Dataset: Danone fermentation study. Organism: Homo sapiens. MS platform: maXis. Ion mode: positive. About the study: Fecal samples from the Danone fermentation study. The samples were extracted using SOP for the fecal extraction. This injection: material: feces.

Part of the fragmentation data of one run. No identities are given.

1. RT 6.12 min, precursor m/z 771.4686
85.1000 (10)
87.0435 (16)
89.0595 (68)
117.0918 (17)
121.0639 (15)
124.0816 (13)
133.0858 (104)
144.0767 (20)
147.0811 (15)
165.0911 (16)
166.0926 (10)
175.0950 (14)
177.1113 (72)
199.1263 (17)
221.1376 (43)
243.1509 (14)
247.2054 (43)
265.1651 (23)
291.2299 (26)
309.1905 (12)
335.2578 (12)
407.2053 (13)
419.2271 (11)
451.2283 (20)
495.2500 (13)
551.3022 (11)
595.3318 (10)
724.4318 (11)
728.4089 (17)
728.9197 (10)
760.4674 (27)
760.9720 (22)
768.4561 (33)
768.9851 (396)
769.4864 (298)
771.4631 (1000)

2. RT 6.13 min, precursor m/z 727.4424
85.1014 (20)
87.0438 (16)
89.0594 (79)
121.0643 (19)
124.0814 (10)
127.1476 (13)
131.0697 (20)
133.0854 (101)
144.0778 (9)
155.0996 (17)
165.0900 (18)
175.0969 (17)
177.1127 (86)
188.1035 (9)
199.1263 (32)
209.1189 (10)
221.1380 (71)
243.1520 (28)
247.2055 (31)
265.1653 (32)
287.1758 (8)
291.2319 (37)
292.2333 (11)
309.1906 (15)
335.2587 (15)
407.2038 (14)
451.2300 (12)
495.2553 (9)
684.3771 (10)
716.4448 (48)
716.9434 (27)
717.4461 (11)
724.4291 (34)
724.9576 (447)
725.4601 (328)
727.4365 (1000)

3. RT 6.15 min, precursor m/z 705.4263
85.1013 (15)
87.0454 (17)
89.0597 (87)
121.0639 (19)
124.0803 (11)
127.1485 (15)
131.0692 (12)
133.0854 (114)
144.0766 (11)
147.0804 (15)
155.0995 (19)
165.0901 (21)
166.0900 (13)
175.0948 (15)
177.1115 (74)
199.1235 (23)
221.1376 (46)
243.1523 (22)
247.2051 (36)
265.1645 (19)
291.2313 (43)
292.2372 (13)
309.1903 (11)
335.2550 (15)
365.1357 (297)
366.1376 (49)
407.2031 (14)
451.2327 (20)
672.9218 (11)
694.4296 (39)
694.9322 (33)
695.4399 (14)
702.4163 (36)
702.9447 (379)
703.4476 (243)
705.4236 (1000)

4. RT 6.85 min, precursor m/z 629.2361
89.0595 (60)
133.0816 (17)
137.1312 (17)
177.1106 (34)
212.1315 (15)
221.1179 (17)
259.0855 (19)
261.0770 (19)
261.1096 (152)
262.1174 (31)
311.2533 (43)
323.0957 (19)
325.1974 (378)
326.1978 (75)
337.1031 (85)
338.1042 (39)
369.2054 (29)
373.1960 (15)
400.3659 (30)
409.1233 (162)
410.1267 (45)
427.3503 (23)
428.3568 (16)
446.3737 (35)
507.1931 (48)
508.2008 (34)
566.3087 (17)
611.4727 (24)
612.4717 (42)
626.4248 (16)
627.3484 (16)
627.3837 (29)
627.4129 (30)
627.4485 (23)
629.2367 (1000)

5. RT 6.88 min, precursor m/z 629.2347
81.0724 (8)
89.0585 (32)
133.0832 (27)
149.0595 (20)
163.0760 (27)
164.0777 (13)
165.0888 (11)
177.1140 (23)
189.0146 (13)
243.1711 (9)
261.1076 (126)
262.1123 (45)
287.0897 (16)
294.6786 (10)
311.2592 (12)
325.1969 (158)
326.2022 (17)
337.1037 (28)
338.1081 (22)
340.7280 (9)
374.7332 (11)
379.2267 (9)
409.1286 (123)
410.1326 (21)
415.2541 (12)
507.1952 (22)
508.1330 (8)
508.1999 (25)
549.3149 (9)
611.4763 (36)
612.4634 (16)
626.3307 (19)
626.4564 (12)
626.6293 (13)
627.4126 (18)
629.2359 (1000)

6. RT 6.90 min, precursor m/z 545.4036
81.0716 (8)
97.0682 (9)
97.1020 (15)
121.1028 (8)
131.0677 (18)
177.1124 (10)
189.1699 (7)
209.1497 (8)
233.0768 (14)
249.1876 (11)
261.1155 (17)
263.2326 (8)
283.0308 (8)
287.0901 (11)
287.2251 (9)
293.2834 (8)
335.1815 (11)
337.0639 (9)
337.0997 (31)
338.0966 (13)
348.2063 (10)
359.2224 (8)
369.2292 (8)
371.0754 (9)
407.3170 (11)
414.2954 (13)
485.3449 (9)
487.3719 (10)
496.3572 (9)
507.5206 (8)
525.3740 (8)
542.4690 (10)
543.3604 (34)
543.4152 (17)
543.4751 (11)
545.4023 (1000)

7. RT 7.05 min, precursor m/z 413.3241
81.0690 (9)
97.0996 (6)
109.1047 (6)
121.0646 (8)
123.1139 (5)
135.1153 (10)
149.0566 (8)
149.0953 (9)
151.0739 (5)
153.0977 (6)
157.0997 (5)
161.0969 (11)
191.1821 (7)
196.1241 (6)
206.8475 (6)
213.0935 (6)
235.2446 (5)
241.1879 (5)
245.2290 (7)
254.1924 (8)
275.2748 (7)
302.2990 (5)
304.9747 (8)
395.3731 (8)
397.2951 (9)
411.3113 (30)
411.3604 (122)
413.3235 (1000)

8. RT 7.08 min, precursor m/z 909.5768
105.0386 (71)
157.1022 (46)
166.0771 (49)
167.1198 (56)
198.0939 (59)
224.1011 (58)
263.1614 (51)
272.1767 (66)
355.1811 (56)
357.1765 (66)
396.9472 (71)
421.2043 (51)
457.2350 (58)
459.1948 (53)
461.4277 (56)
481.3092 (56)
491.3372 (66)
507.3938 (58)
597.2736 (58)
601.4053 (66)
629.7933 (51)
645.3468 (47)
718.5853 (51)
760.5129 (53)
763.4706 (56)
805.5467 (51)
863.5636 (114)
864.5661 (124)
890.3079 (64)
905.5298 (78)
905.5999 (78)
905.6461 (61)
906.5228 (107)
906.6849 (51)
907.5445 (180)
909.5734 (1000)

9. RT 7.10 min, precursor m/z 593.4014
135.0999 (48)
142.9490 (63)
146.1773 (54)
157.1015 (66)
173.1394 (97)
197.0834 (44)
199.0878 (45)
211.1449 (103)
215.1768 (65)
231.1335 (47)
247.7480 (45)
256.2153 (44)
281.2266 (47)
283.1581 (47)
283.2632 (48)
368.1955 (60)
393.3522 (181)
394.3557 (101)
411.3594 (440)
412.3271 (44)
412.3632 (136)
413.3399 (59)
415.3719 (66)
429.3777 (71)
430.3768 (59)
498.3019 (45)
573.4206 (72)
589.4268 (196)
590.4345 (1000)
590.8823 (65)
591.3105 (118)
591.3915 (238)
591.4316 (296)
591.5954 (68)
591.8742 (68)
593.4019 (771)

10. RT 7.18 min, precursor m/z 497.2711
81.0680 (14)
89.0629 (14)
97.0648 (12)
133.0869 (18)
135.1168 (12)
151.1134 (16)
155.0106 (38)
161.1311 (19)
165.8672 (13)
269.1237 (21)
315.1750 (18)
330.0922 (13)
365.1925 (21)
377.1211 (12)
385.1431 (49)
386.1595 (18)
393.1932 (15)
423.3682 (18)
431.3491 (12)
437.3098 (12)
439.1916 (53)
441.2066 (120)
442.2114 (45)
443.2223 (14)
479.3550 (19)
479.3991 (19)
480.4052 (31)
483.3803 (42)
484.3681 (15)
494.3318 (31)
494.5649 (33)
495.1468 (19)
495.1906 (37)
495.2570 (421)
495.3322 (53)
497.2732 (1000)

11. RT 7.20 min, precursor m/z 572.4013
81.0318 (181)
100.0457 (93)
117.0919 (1000)
133.0846 (142)
137.1046 (115)
157.0503 (99)
163.0765 (110)
175.1303 (167)
186.1267 (301)
215.1445 (227)
219.1858 (104)
233.1735 (312)
244.1641 (293)
245.1371 (88)
258.0385 (104)
259.1012 (107)
261.1093 (189)
273.1855 (115)
291.2209 (318)
302.2114 (153)
313.2011 (107)
317.1587 (110)
337.1066 (386)
349.2566 (134)
365.1295 (123)
393.3641 (118)
400.2849 (88)
427.3690 (88)
447.3019 (137)
555.4243 (90)
569.4114 (126)
570.2752 (90)
570.3882 (104)
570.4597 (142)

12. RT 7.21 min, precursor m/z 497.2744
89.0573 (27)
125.0977 (20)
135.1186 (24)
163.0781 (18)
179.1406 (21)
180.1099 (18)
195.1336 (18)
199.1475 (22)
261.2220 (18)
283.1740 (19)
291.2225 (18)
309.0662 (18)
313.1173 (21)
315.1786 (20)
329.0755 (18)
338.7369 (19)
355.3136 (18)
365.1953 (90)
366.1907 (33)
385.1479 (36)
393.1880 (49)
394.1959 (21)
395.2344 (21)
415.4066 (19)
441.2114 (136)
442.2108 (21)
465.3121 (20)
479.3973 (43)
483.3789 (33)
494.3315 (30)
494.4164 (26)
494.5568 (26)
495.1914 (33)
495.2592 (465)
495.3539 (31)
497.2746 (1000)

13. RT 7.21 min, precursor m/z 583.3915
83.0471 (22)
89.0594 (23)
99.0810 (26)
117.0903 (67)
118.0994 (22)
132.0549 (22)
136.1195 (22)
143.0855 (22)
154.1324 (32)
177.1131 (27)
186.1246 (54)
193.1370 (22)
215.1498 (38)
244.1810 (30)
261.0433 (22)
290.1910 (24)
300.1643 (23)
302.2187 (29)
302.7061 (27)
337.0918 (24)
353.2058 (23)
365.1328 (51)
371.2189 (32)
372.2307 (37)
399.2819 (28)
439.2141 (23)
463.2073 (26)
550.5627 (28)
560.8179 (22)
567.4238 (36)
567.4660 (40)
568.4543 (29)
581.0256 (22)
581.2982 (61)
581.3893 (56)
583.3973 (1000)

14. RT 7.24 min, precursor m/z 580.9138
81.0307 (367)
117.0931 (1000)
149.1021 (258)
157.1062 (289)
164.1072 (258)
169.0837 (250)
175.1352 (781)
186.1300 (375)
198.1225 (258)
213.0786 (234)
215.1402 (391)
231.2052 (250)
234.1682 (258)
244.1648 (344)
251.1237 (227)
338.1259 (289)
341.2717 (305)
355.3274 (266)
358.1956 (258)
365.1346 (266)
366.2853 (258)
389.2816 (234)
406.6748 (266)
431.0560 (281)
447.3127 (438)
451.2370 (234)
487.3174 (258)
563.3779 (367)
579.3542 (523)
580.9127 (289)

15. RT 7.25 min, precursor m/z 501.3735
87.0463 (11)
90.0632 (11)
117.0748 (11)
119.0875 (14)
135.1069 (13)
142.9487 (11)
158.9235 (12)
168.9808 (13)
189.1096 (11)
219.1895 (10)
223.0263 (21)
225.2468 (15)
239.1460 (10)
330.9521 (15)
353.1585 (13)
376.0497 (10)
377.1869 (10)
386.1393 (13)
386.3641 (12)
426.3252 (11)
442.2098 (24)
443.3127 (11)
457.2708 (13)
471.3589 (11)
481.2993 (12)
481.3597 (13)
483.3633 (17)
498.2718 (173)
498.3284 (16)
498.3754 (28)
498.4357 (10)
498.8167 (13)
499.2739 (67)
499.3714 (268)
499.5946 (13)
501.3768 (1000)

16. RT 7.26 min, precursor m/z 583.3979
113.1310 (32)
117.0905 (68)
163.0450 (30)
186.1263 (67)
244.1673 (24)
267.1132 (33)
273.1851 (57)
284.2757 (25)
286.7187 (31)
302.2047 (41)
302.7185 (30)
388.2299 (25)
390.2669 (30)
431.9038 (26)
513.1073 (23)
543.8662 (26)
580.3935 (44)
581.2888 (28)
581.3553 (51)
583.3903 (1000)

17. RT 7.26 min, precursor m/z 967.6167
87.0453 (128)
142.0760 (46)
149.0587 (60)
157.0894 (63)
168.0836 (44)
169.0957 (55)
181.1027 (46)
199.1158 (52)
213.8058 (55)
309.1598 (47)
355.1732 (49)
368.3190 (57)
384.4522 (44)
414.9137 (46)
497.2065 (52)
497.2722 (159)
523.2915 (52)
564.2810 (54)
614.3700 (44)
615.4304 (67)
699.3287 (62)
709.4824 (62)
731.3867 (60)
773.5355 (44)
863.5472 (44)
908.5466 (60)
921.6141 (96)
946.6625 (62)
960.9521 (52)
963.6511 (94)
964.0150 (46)
964.6384 (86)
965.5742 (85)
965.6136 (70)
965.9352 (46)
967.6172 (1000)

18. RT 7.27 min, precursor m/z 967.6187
87.0446 (67)
161.0631 (40)
188.1477 (33)
188.9548 (33)
192.1038 (65)
204.1158 (33)
219.1463 (31)
251.1325 (31)
273.2351 (37)
293.2309 (34)
317.2917 (36)
415.3884 (33)
456.2547 (47)
495.3435 (51)
497.2743 (64)
553.9770 (44)
649.3165 (45)
681.8331 (36)
729.8557 (35)
760.8713 (35)
767.3717 (44)
767.4776 (35)
821.5371 (37)
830.0288 (40)
839.3827 (46)
915.6010 (45)
921.6068 (131)
922.6184 (85)
963.6069 (50)
963.6602 (69)
963.7327 (41)
964.5804 (37)
964.6511 (65)
965.6498 (80)
965.8337 (34)
967.6224 (1000)

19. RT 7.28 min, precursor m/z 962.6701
79.0565 (189)
87.0426 (1000)
115.0672 (134)
133.1027 (129)
209.1592 (235)
217.1084 (226)
221.1556 (134)
305.1776 (152)
336.9214 (175)
337.2283 (166)
401.1637 (129)
493.3683 (147)
495.2527 (217)
515.2874 (152)
519.2826 (175)
526.2158 (124)
527.5021 (157)
527.9349 (189)
532.3948 (161)
541.3425 (147)
565.3178 (161)
577.3740 (157)
711.1381 (138)
711.3296 (184)
720.3462 (138)
774.7606 (138)
784.1087 (124)
841.1673 (143)
861.3094 (134)
915.5666 (134)
921.6031 (189)
922.6174 (166)
945.6512 (240)
958.6480 (129)
958.6989 (124)
962.6619 (484)

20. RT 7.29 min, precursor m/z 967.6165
149.0652 (35)
163.0738 (57)
169.0186 (28)
178.0808 (30)
201.0747 (43)
234.0664 (41)
265.1091 (30)
335.2158 (31)
375.2019 (42)
412.4588 (45)
459.1625 (32)
500.3607 (39)
503.2942 (32)
509.2023 (53)
512.2986 (29)
538.2240 (29)
625.4157 (32)
649.3199 (37)
760.3567 (35)
819.5640 (35)
870.3528 (35)
872.2703 (35)
921.5961 (48)
921.6433 (71)
935.8807 (29)
951.6520 (53)
963.5970 (52)
963.6542 (69)
964.0033 (51)
964.5752 (30)
964.6799 (68)
964.9905 (30)
965.5509 (30)
965.6149 (64)
966.0648 (34)
967.6202 (1000)

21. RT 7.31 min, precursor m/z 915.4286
179.0684 (20)
229.9197 (11)
247.9328 (11)
250.9117 (14)
259.0341 (37)
315.0943 (84)
316.1006 (19)
321.9273 (12)
443.1835 (14)
471.1721 (24)
499.2439 (29)
501.2619 (17)
527.2386 (28)
545.2491 (25)
546.2554 (12)
565.9680 (14)
601.2166 (14)
601.3127 (1000)
602.3167 (262)
603.3190 (58)
604.3266 (22)
677.9777 (39)
789.9935 (32)

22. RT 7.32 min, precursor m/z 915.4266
177.0283 (15)
179.0694 (19)
246.9186 (11)
247.9321 (23)
259.0355 (26)
260.0379 (11)
315.0977 (89)
316.0977 (13)
321.9318 (13)
443.1806 (20)
471.1750 (16)
499.2367 (24)
501.2699 (10)
527.2384 (38)
528.2341 (11)
545.2448 (40)
546.2531 (11)
565.9595 (24)
601.1658 (11)
601.2229 (16)
601.3124 (1000)
602.3157 (250)
603.3199 (77)
604.3174 (18)
677.9794 (36)
789.9894 (43)

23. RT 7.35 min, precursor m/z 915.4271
179.0690 (33)
247.9301 (12)
259.0349 (39)
315.0961 (58)
319.9321 (12)
321.9264 (14)
443.1782 (17)
471.1718 (16)
499.2481 (19)
527.2384 (27)
528.2468 (17)
545.2470 (33)
601.2167 (18)
601.3122 (1000)
602.3157 (315)
603.3162 (62)
604.3165 (11)
677.9828 (22)
789.9915 (26)

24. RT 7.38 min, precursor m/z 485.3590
95.0897 (17)
121.0588 (11)
127.0390 (16)
141.0558 (19)
153.1310 (10)
159.1140 (10)
161.1354 (13)
165.1240 (13)
167.1056 (12)
183.0276 (12)
186.9617 (10)
196.1322 (15)
203.1799 (16)
206.1381 (20)
206.1665 (14)
229.0486 (12)
235.1700 (12)
249.1574 (13)
272.8859 (13)
288.1332 (13)
299.2611 (12)
319.1873 (12)
341.1555 (12)
359.0789 (11)
420.3152 (12)
429.1375 (17)
465.4380 (13)
467.3545 (12)
468.2611 (11)
468.3799 (13)
482.2643 (55)
482.3333 (17)
483.2836 (20)
483.3405 (22)
483.3843 (106)
485.3584 (1000)

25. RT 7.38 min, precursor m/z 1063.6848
179.0683 (26)
259.0054 (10)
259.0347 (44)
315.0966 (128)
316.0916 (13)
415.1121 (11)
471.1721 (19)
472.1827 (11)
486.3642 (13)
499.2444 (41)
501.2572 (17)
527.2431 (39)
528.2330 (24)
529.2499 (11)
545.2458 (20)
547.2534 (11)
598.8832 (11)
601.1301 (14)
601.3116 (1000)
602.3150 (347)
603.3115 (73)
604.3141 (22)
605.3329 (11)
616.5289 (13)
971.9288 (10)
980.0522 (10)
1060.6598 (11)
1061.6759 (22)
1063.6877 (10)

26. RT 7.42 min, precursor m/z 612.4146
81.0286 (37)
117.0883 (38)
162.9788 (24)
164.0748 (24)
167.0658 (24)
180.9917 (54)
181.9968 (25)
186.1254 (59)
218.0989 (19)
233.1768 (57)
265.0371 (19)
273.1851 (47)
273.6990 (20)
275.0303 (20)
295.1894 (21)
307.1987 (20)
315.1054 (27)
331.0973 (22)
331.2135 (21)
332.2206 (21)
333.1080 (21)
389.2521 (25)
411.3567 (19)
425.2771 (19)
563.3827 (22)
595.3312 (34)
602.9480 (19)
605.7055 (23)
609.3153 (33)
609.3835 (29)
609.4148 (42)
609.9173 (40)
610.0832 (20)
610.4366 (24)
612.4141 (1000)

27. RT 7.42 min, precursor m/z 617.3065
85.1019 (23)
118.0247 (25)
179.0670 (81)
195.0622 (41)
203.0958 (25)
229.0949 (25)
258.1102 (26)
259.0338 (81)
269.1041 (44)
269.1389 (123)
275.0321 (53)
276.0239 (26)
315.0983 (102)
315.1333 (27)
316.1032 (33)
331.0909 (38)
335.1846 (38)
339.2486 (27)
351.1352 (50)
389.1671 (55)
401.2893 (92)
460.2203 (29)
481.2434 (29)
516.2280 (24)
543.2344 (66)
555.1973 (26)
561.2487 (73)
599.4108 (43)
600.3834 (33)
613.4186 (37)
613.9186 (50)
614.4238 (78)
614.4827 (51)
615.4151 (74)
615.4594 (45)
617.3079 (1000)

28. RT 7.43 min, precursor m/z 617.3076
85.1025 (13)
167.0674 (21)
177.0291 (45)
179.0688 (32)
193.0939 (15)
197.0766 (15)
213.0806 (18)
259.0349 (44)
269.1347 (128)
270.1441 (19)
275.0276 (27)
276.1697 (19)
303.1667 (17)
315.0983 (94)
316.0870 (22)
317.1687 (22)
331.0807 (16)
337.1076 (21)
351.1297 (38)
389.1636 (33)
401.2848 (30)
431.1078 (20)
458.3780 (14)
515.3245 (17)
544.2432 (14)
561.2506 (30)
599.4296 (40)
601.4362 (17)
603.9567 (14)
613.4146 (47)
613.9108 (62)
614.4188 (60)
615.4025 (34)
615.4410 (58)
615.5099 (14)
617.3062 (1000)

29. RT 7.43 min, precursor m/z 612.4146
81.0314 (31)
99.0106 (38)
117.0908 (75)
118.0948 (36)
135.1065 (31)
155.0723 (48)
175.1331 (43)
177.1200 (31)
180.9917 (101)
186.1010 (33)
186.1283 (47)
195.0669 (31)
211.1440 (31)
215.1458 (26)
231.2146 (29)
259.0316 (25)
265.1190 (27)
269.1371 (56)
273.1818 (35)
302.2146 (33)
306.1897 (24)
313.1954 (29)
315.0977 (71)
315.1581 (24)
331.0882 (48)
389.1766 (29)
393.7253 (25)
465.1945 (26)
595.3176 (56)
601.9291 (27)
609.3974 (26)
610.4108 (31)
612.4157 (1000)

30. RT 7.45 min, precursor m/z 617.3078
85.1060 (22)
147.1229 (20)
167.0713 (73)
177.0266 (22)
179.0651 (28)
180.0712 (25)
259.0336 (98)
269.1384 (50)
284.1437 (21)
287.1000 (24)
299.2183 (22)
315.0954 (72)
316.1032 (30)
317.1684 (21)
322.2934 (21)
331.0947 (23)
351.1419 (28)
357.2808 (28)
389.1709 (62)
401.2887 (54)
413.3397 (22)
431.1083 (29)
481.2486 (49)
487.1622 (22)
515.2350 (24)
515.3294 (22)
575.3106 (24)
588.3192 (22)
599.4241 (37)
613.3992 (38)
613.9257 (41)
614.4175 (64)
614.5834 (22)
615.3942 (28)
615.4557 (29)
617.3046 (1000)

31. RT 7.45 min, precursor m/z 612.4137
99.0797 (31)
117.0902 (80)
145.1029 (34)
152.9950 (26)
157.1070 (26)
175.1342 (42)
179.0658 (37)
186.1249 (32)
209.0559 (42)
215.1438 (42)
240.1353 (24)
244.1716 (33)
269.1138 (32)
269.1295 (36)
273.1862 (24)
302.7034 (29)
313.2004 (23)
315.1073 (60)
317.1711 (25)
334.1519 (23)
389.1654 (30)
417.2391 (37)
447.2944 (31)
505.3351 (24)
595.3395 (25)
601.9323 (25)
608.9351 (25)
609.3352 (86)
609.3835 (42)
610.0535 (30)
612.4150 (1000)

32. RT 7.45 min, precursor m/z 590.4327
101.0977 (196)
108.0874 (153)
115.0741 (102)
117.0908 (1000)
135.1024 (159)
137.1053 (617)
152.9964 (324)
163.0496 (153)
166.1273 (182)
175.1314 (801)
176.1365 (182)
195.0634 (97)
195.1506 (182)
204.1534 (227)
209.0575 (193)
209.1302 (119)
233.1748 (457)
234.1752 (136)
263.1425 (102)
265.1137 (128)
291.2079 (148)
328.8489 (136)
349.2544 (168)
367.2638 (207)
379.2025 (170)
393.3566 (102)
412.3745 (111)
491.2852 (116)
498.8363 (131)
533.2385 (108)
571.3475 (116)
571.4136 (102)
587.3389 (210)
587.4390 (114)
587.5649 (148)
590.4312 (122)

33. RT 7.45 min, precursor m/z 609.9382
81.0313 (455)
117.0908 (326)
167.0853 (280)
175.1319 (455)
186.1255 (773)
206.1393 (417)
209.0591 (333)
215.1463 (485)
233.1734 (341)
265.1186 (258)
273.1715 (417)
297.0114 (273)
321.1480 (258)
359.2800 (250)
394.1989 (243)
417.2456 (478)
505.3341 (273)
521.3911 (303)
553.2797 (333)
563.3791 (349)
595.3183 (402)
606.4794 (273)
607.4189 (811)
607.6929 (280)
608.2968 (364)
608.3729 (584)
608.4299 (243)
609.9297 (1000)

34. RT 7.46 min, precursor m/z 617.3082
117.0893 (33)
133.1018 (24)
153.1271 (26)
154.9777 (21)
167.0661 (74)
177.0541 (22)
179.0672 (68)
194.0923 (29)
259.0261 (35)
269.1400 (129)
275.0199 (38)
277.2491 (23)
315.0957 (223)
317.1759 (24)
331.0942 (32)
351.1424 (44)
367.2595 (21)
389.1712 (76)
390.1637 (22)
401.2201 (23)
401.2705 (25)
431.1098 (24)
451.9303 (22)
487.1781 (28)
499.3867 (22)
543.2338 (46)
561.2484 (47)
587.8927 (22)
599.4222 (45)
613.4106 (54)
613.9056 (36)
614.4276 (90)
615.3645 (53)
615.4351 (113)
615.5601 (26)
617.3051 (1000)

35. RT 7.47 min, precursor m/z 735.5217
87.0435 (53)
113.1323 (41)
125.0991 (44)
133.0859 (90)
147.0452 (38)
149.0609 (89)
154.0846 (62)
161.0975 (54)
175.1558 (40)
177.1113 (41)
184.0733 (61)
195.0085 (37)
262.1311 (36)
325.2099 (52)
337.1030 (105)
338.1135 (45)
418.3274 (34)
458.3569 (36)
505.2155 (38)
511.3033 (37)
515.3528 (53)
546.2985 (40)
556.4623 (98)
589.2102 (34)
620.3138 (44)
633.3790 (64)
718.5494 (50)
729.4636 (78)
729.9728 (37)
731.5318 (95)
732.1375 (37)
732.4319 (68)
732.4862 (40)
733.4606 (66)
733.5067 (66)
735.5234 (1000)

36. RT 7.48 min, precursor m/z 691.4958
89.0599 (45)
91.0589 (18)
127.0751 (20)
154.1217 (24)
172.1627 (20)
177.1182 (18)
196.1471 (18)
227.2473 (22)
231.0512 (22)
241.0813 (27)
294.2213 (22)
297.2129 (19)
307.2556 (21)
309.2844 (28)
337.1151 (52)
367.7594 (25)
383.2115 (22)
403.1577 (20)
446.8856 (20)
451.3479 (18)
488.3952 (19)
528.4145 (18)
558.3722 (19)
577.3430 (23)
675.4309 (19)
677.4667 (18)
677.5068 (23)
685.9302 (21)
687.4912 (27)
688.3527 (23)
688.4145 (35)
688.4695 (26)
689.3706 (122)
689.4600 (20)
689.9449 (25)
691.4971 (1000)

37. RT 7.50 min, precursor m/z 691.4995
85.1005 (35)
136.9374 (35)
139.1504 (35)
151.0543 (33)
157.7998 (42)
171.1001 (33)
177.1127 (56)
197.0309 (31)
215.1470 (32)
215.1771 (40)
241.0846 (35)
242.2827 (32)
267.1115 (30)
309.2762 (31)
317.1393 (32)
339.2799 (35)
340.7686 (38)
387.2162 (32)
449.8897 (36)
492.9466 (32)
499.1990 (48)
552.5037 (32)
566.1597 (44)
587.8285 (38)
619.4258 (35)
634.4644 (31)
646.5704 (33)
674.8939 (35)
677.4573 (47)
680.8517 (32)
682.9561 (41)
688.3466 (68)
688.4438 (48)
689.3707 (142)
689.4514 (101)
691.4939 (1000)

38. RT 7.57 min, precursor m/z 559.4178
117.0904 (34)
123.0470 (36)
124.9993 (32)
149.1343 (24)
150.0610 (25)
159.1120 (25)
161.0979 (27)
169.1228 (25)
180.0735 (32)
203.1425 (51)
207.1324 (134)
209.1537 (48)
221.1402 (26)
227.1612 (90)
233.1153 (29)
242.2779 (24)
251.0402 (23)
261.1021 (27)
265.2537 (25)
266.1537 (33)
283.2601 (25)
290.2182 (24)
302.2054 (32)
319.2303 (26)
337.2250 (42)
345.1908 (28)
424.2125 (32)
448.7893 (26)
450.2459 (35)
459.2771 (27)
519.2941 (46)
553.3625 (117)
556.3411 (52)
557.3378 (26)
557.4125 (26)
559.4196 (1000)

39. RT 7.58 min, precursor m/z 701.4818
89.0596 (7)
94.0740 (6)
99.0780 (7)
115.0734 (8)
117.0915 (17)
133.0893 (9)
137.1046 (6)
166.1246 (9)
175.1316 (9)
184.0743 (17)
213.0504 (6)
233.0718 (7)
309.2761 (18)
310.2836 (10)
311.2866 (8)
355.2173 (7)
365.1358 (15)
383.0617 (6)
419.2289 (11)
503.3582 (7)
556.1440 (6)
626.9000 (8)
644.5881 (6)
666.4632 (7)
685.5059 (7)
687.4923 (21)
688.4672 (7)
697.5361 (11)
698.3967 (6)
698.4539 (12)
698.5367 (18)
698.6117 (6)
698.8765 (8)
698.9854 (10)
699.4857 (12)
701.4807 (1000)

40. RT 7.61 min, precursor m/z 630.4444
85.1021 (127)
99.0802 (122)
117.0904 (1000)
121.0667 (127)
133.0886 (119)
169.0284 (149)
175.1287 (403)
186.1241 (457)
206.1359 (138)
215.1465 (230)
233.1707 (711)
243.1364 (130)
244.1624 (322)
262.1993 (224)
270.7144 (130)
273.1821 (197)
313.1901 (173)
323.0843 (178)
325.1945 (170)
328.7514 (146)
335.2284 (119)
360.7590 (189)
389.2518 (151)
439.3519 (111)
456.1289 (127)
563.3734 (222)
578.4010 (132)
619.4049 (435)
619.8882 (432)
620.4042 (138)
621.4193 (135)
627.3976 (216)
627.4416 (230)
628.4127 (200)
